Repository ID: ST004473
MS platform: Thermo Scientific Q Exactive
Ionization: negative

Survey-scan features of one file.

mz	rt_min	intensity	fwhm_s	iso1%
177.983	17.19	1.2e5	14	-
299.006	17.19	1.1e5	12	-
509.968	17.20	1.8e5	12	-
600.934	17.20	1.8e5	12	-
525.999	17.20	1.4e5	11	-
470.925	17.20	1.2e5	11	-
548.929	17.20	1.2e5	4	-
412.967	17.21	3.0e5	12	-
568.986	17.21	2.3e5	13	-
264.008	17.21	1.7e5	10	-
512.958	17.21	1.6e5	16	-
536.919	17.21	1.6e5	4	-
510.016	17.21	1.5e5	23	-
728.880	17.21	1.4e5	4	-
422.993	17.21	9.3e4	6	-
452.984	17.21	8.4e4	8	-
109.041	17.22	3.7e5	5	-
411.983	17.22	3.3e5	20	-
778.935	17.22	3.0e5	6	-
322.000	17.22	3.0e5	15	-
573.956	17.22	2.8e5	5	-
345.220	17.22	2.1e5	8	-
232.965	17.22	1.6e5	20	-
673.975	17.22	1.5e5	6	-
575.988	17.22	1.4e5	6	-
280.969	17.22	1.4e5	7	-
720.893	17.22	1.4e5	9	-
469.352	17.22	1.1e5	4	-
198.075	17.22	9.0e4	6	-
533.986	17.23	2.5e5	11	-
688.945	17.23	2.1e5	13	-
565.940	17.23	2.0e5	9	-
578.952	17.23	1.9e5	9	-
756.953	17.23	1.8e5	9	-
151.061	17.23	1.8e5	74	-
246.857	17.23	1.4e5	9	-
307.003	17.23	1.1e5	5	-
128.005	17.24	3.5e5	25	-
594.961	17.24	3.4e5	14	-
430.984	17.24	1.6e5	4	-
